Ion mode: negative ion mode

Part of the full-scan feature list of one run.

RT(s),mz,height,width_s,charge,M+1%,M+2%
807,101.933,1.8e1,12,-,-,-
807,183.021,1.3e1,5,-,-,-
808,200.862,1.9e1,5,-,-,-
808,184.873,6.1e0,6,-,-,-
808,128.933,1.1e1,6,-,-,-
809,141.935,5.8e0,5,-,-,-
809,136.898,1.7e1,5,-,-,-
809,145.926,1.2e1,5,-,-,-
810,518.980,1.1e1,5,-,-,-
810,126.935,8.1e0,5,-,-,-
811,199.858,3.1e1,13,-,-,-
812,176.859,1.0e1,5,-,-,-
812,142.943,9.1e0,5,-,-,-
812,486.300,3.5e1,4,-,-,-
812,118.931,2.4e1,18,-,-,-
812,187.855,1.0e1,6,-,-,-
813,174.872,2.3e1,6,-,-,-
814,172.868,1.2e1,7,-,-,-
814,216.861,1.8e1,3,-,-,-
815,144.927,4.5e1,9,-,-,-
815,102.950,2.8e1,10,-,-,-
815,162.989,1.0e1,8,-,-,-
816,837.493,3.9e1,5,-,-,-
816,101.931,1.3e1,5,-,-,-
816,169.889,6.1e0,4,-,-,-
816,137.009,2.4e1,4,-,-,-
816,200.866,2.2e1,4,-,-,-
816,216.855,1.5e1,3,-,-,-
816,518.986,7.1e0,4,-,-,-
817,112.990,2.1e1,15,-,-,-
817,683.490,1.8e1,5,-,-,-
817,189.857,9.1e0,4,-,-,-
817,176.863,1.1e1,4,-,-,-
817,641.426,9.4e0,5,-,-,-
818,136.890,1.0e1,3,-,-,-
818,709.493,2.0e1,4,-,-,-
818,202.933,7.1e0,4,-,-,-
819,199.858,4.6e1,6,-,-,-
819,321.228,1.3e1,5,-,-,-
819,134.897,2.7e1,14,-,-,-
819,102.947,2.5e1,11,-,-,-
819,101.939,1.5e1,5,-,-,-
820,189.862,1.1e1,5,-,-,-
821,146.943,1.3e1,4,-,-,-
821,300.885,8.1e0,4,-,-,-
821,297.255,7.0e0,8,-,-,-
822,113.927,1.1e1,8,-,-,-
822,401.802,6.1e0,3,-,-,-
822,838.471,2.4e1,4,-,-,-
822,325.192,1.8e1,9,-,-,-
822,127.936,8.1e0,6,-,-,-
822,476.209,7.1e0,5,-,-,-
822,293.181,7.1e0,5,-,-,-
823,686.519,1.2e1,3,-,-,-
823,833.512,6.1e0,4,-,-,-
825,145.933,1.0e1,5,-,-,-
825,114.939,2.9e1,22,-,-,-
825,451.335,1.8e1,5,-,-,-
825,697.526,9.1e0,4,-,-,-
826,174.866,2.4e1,8,-,-,-
828,126.932,8.1e0,4,-,-,-
828,189.853,6.1e0,4,-,-,-
829,137.010,2.7e1,6,-,-,-
829,134.901,2.0e1,11,-,-,-
829,176.867,1.1e1,4,-,-,-
829,925.241,1.1e1,4,-,-,-
831,118.930,2.1e1,4,-,-,-
831,542.755,6.1e0,3,-,-,-
832,144.928,5.0e1,30,-,-,-
832,641.411,1.6e1,6,-,-,-
833,112.987,1.7e1,10,-,-,-
833,128.927,1.1e1,3,-,-,-
833,134.898,2.6e1,18,-,-,-
833,192.934,7.8e0,4,-,-,-
834,325.193,1.6e1,7,-,-,-
834,176.864,1.2e1,4,-,-,-
834,838.489,2.8e1,4,-,-,-
834,136.897,1.1e1,4,-,-,-
835,126.935,5.2e0,3,-,-,-
835,199.856,3.7e1,4,-,-,-
835,118.935,1.7e1,2,-,-,-
836,837.485,4.4e1,11,-,-,-
836,137.015,1.9e1,4,-,-,-
836,142.948,1.1e1,3,-,-,-
836,102.948,2.0e1,4,-,-,-
837,272.793,1.4e1,7,-,-,-
837,127.936,8.1e0,4,-,-,-
838,101.937,2.2e1,5,-,-,-
838,200.863,2.4e1,3,-,-,-
839,199.858,4.1e1,9,-,-,-
839,101.934,2.4e1,11,-,-,-
839,476.192,8.1e0,4,-,-,-
840,684.485,1.0e1,4,-,-,-
840,518.969,9.1e0,5,-,-,-
842,485.294,4.6e1,4,-,-,-
842,176.868,1.1e1,7,-,-,-
842,838.499,3.4e1,11,1,56,-
842,709.458,1.7e1,4,-,-,-
842,112.991,1.7e1,5,-,-,-
842,190.862,1.5e1,4,-,-,-
